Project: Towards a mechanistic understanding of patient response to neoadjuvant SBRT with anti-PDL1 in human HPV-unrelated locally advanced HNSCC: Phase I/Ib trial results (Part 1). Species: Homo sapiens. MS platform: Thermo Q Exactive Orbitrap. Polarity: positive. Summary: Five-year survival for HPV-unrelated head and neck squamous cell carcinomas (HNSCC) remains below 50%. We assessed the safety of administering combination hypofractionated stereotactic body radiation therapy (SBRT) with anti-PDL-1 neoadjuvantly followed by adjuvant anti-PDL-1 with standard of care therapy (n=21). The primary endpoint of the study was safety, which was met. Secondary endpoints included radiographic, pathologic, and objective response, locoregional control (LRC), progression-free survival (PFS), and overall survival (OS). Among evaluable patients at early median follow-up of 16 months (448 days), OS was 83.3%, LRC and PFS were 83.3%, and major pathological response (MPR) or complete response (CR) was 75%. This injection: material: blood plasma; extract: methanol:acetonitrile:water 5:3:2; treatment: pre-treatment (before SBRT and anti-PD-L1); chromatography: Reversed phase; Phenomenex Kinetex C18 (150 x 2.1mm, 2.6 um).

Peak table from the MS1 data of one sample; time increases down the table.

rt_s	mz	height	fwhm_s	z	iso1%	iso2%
139	341.316	9.5e3	2	-	-	-
139	86.084	7.0e3	9	-	-	-
139	400.342	2.9e5	3	1	29	5
139	366.373	2.4e4	5	-	-	-
139	395.399	2.3e4	3	-	-	-
139	279.232	1.1e4	5	-	-	-
139	829.552	6.8e3	14	-	-	-
140	399.251	2.0e4	2	-	-	-
140	219.174	1.8e4	2	-	-	-
140	272.258	1.4e4	5	-	-	-
140	232.985	1.3e4	7	-	-	-
140	223.988	7.8e3	3	-	-	-
140	153.066	1.6e4	16	-	-	-
140	85.068	1.6e4	7	-	-	-
140	136.075	1.5e4	5	-	-	-
140	241.074	1.3e4	6	-	-	-
140	239.095	1.2e4	2	-	-	-
140	207.033	1.0e4	10	-	-	-
140	99.045	1.0e4	6	-	-	-
140	147.078	1.0e4	7	-	-	-
140	85.062	8.5e3	4	-	-	-
140	219.123	8.5e3	3	-	-	-
140	150.077	8.4e3	3	-	-	-
140	89.060	8.1e3	17	-	-	-
140	184.957	7.3e3	7	-	-	-
140	240.232	7.0e3	8	-	-	-
140	204.124	7.0e3	3	-	-	-
140	151.070	6.8e3	3	-	-	-
140	83.081	2.1e4	8	-	-	-
140	168.065	1.0e4	19	-	-	-
141	149.023	9.5e4	3	-	-	-
141	279.159	8.8e4	3	1	18	-
141	340.357	3.1e4	5	-	-	-
141	301.141	2.9e4	2	-	-	-
141	205.086	2.2e4	2	-	-	-
141	83.040	2.1e4	9	-	-	-
141	83.487	2.1e4	6	-	-	-
141	190.050	1.9e4	2	-	-	-
141	556.173	9.2e3	9	-	-	-
141	339.345	9.1e3	3	-	-	-
141	170.081	8.4e3	9	-	-	-
141	158.056	6.8e3	5	-	-	-
141	140.035	6.5e3	6	-	-	-
141	76.059	1.5e4	24	-	-	-
141	85.048	1.2e4	30	-	-	-
141	128.045	1.1e4	10	-	-	-
141	111.044	8.4e3	5	-	-	-
141	180.065	7.8e3	6	-	-	-
142	122.084	1.0e4	5	-	-	-
142	83.037	8.6e3	4	-	-	-
142	66.035	8.5e3	10	-	-	-
142	139.157	7.7e3	2	-	-	-
142	326.378	2.7e4	3	-	-	-
142	146.081	1.2e4	24	-	-	-
143	196.119	1.2e4	8	-	-	-
143	136.083	1.1e4	6	-	-	-
143	161.078	1.1e4	23	-	-	-
143	189.113	8.7e3	4	-	-	-
143	182.081	8.6e3	6	-	-	-
143	429.089	8.4e3	3	-	-	-
143	172.170	7.4e3	3	-	-	-
143	238.130	1.3e5	24	1	13	-
143	284.331	1.4e4	2	-	-	-
143	595.135	1.3e4	7	-	-	-
143	299.079	1.3e4	26	-	-	-
143	224.067	1.3e4	20	-	-	-
143	281.051	1.2e4	18	-	-	-
143	356.070	1.1e4	14	-	-	-
143	299.061	1.0e4	14	-	-	-
143	181.026	9.5e3	12	-	-	-
143	147.078	9.2e3	3	-	-	-
143	137.065	8.5e3	8	-	-	-
143	123.069	8.0e3	4	-	-	-
143	127.062	8.0e3	5	-	-	-
143	257.114	7.3e3	4	-	-	-
143	85.053	7.1e3	4	-	-	-
143	595.156	1.5e4	11	-	-	-
143	669.175	1.2e4	9	-	-	-
143	124.076	1.1e4	12	-	-	-
143	154.050	8.9e3	3	-	-	-
143	315.093	8.8e3	4	-	-	-
143	538.150	8.5e3	4	-	-	-
143	539.147	8.4e3	4	-	-	-
143	140.037	7.6e3	6	-	-	-
143	227.104	7.2e3	3	-	-	-
143	67.030	6.4e3	5	-	-	-
143	216.124	6.4e3	3	-	-	-
144	160.080	5.9e3	3	-	-	-
144	114.043	9.9e3	11	-	-	-
144	160.097	8.4e3	3	-	-	-
144	196.091	8.1e3	9	-	-	-
144	86.072	6.9e3	6	-	-	-
144	114.079	6.5e3	3	-	-	-
144	203.092	6.4e3	7	-	-	-
145	391.284	7.7e3	14	-	-	-
145	103.087	7.2e3	6	-	-	-
145	108.081	2.4e4	9	-	-	-
145	298.274	1.6e4	5	-	-	-
145	544.338	9.7e3	3	-	-	-
145	732.552	7.8e3	5	-	-	-
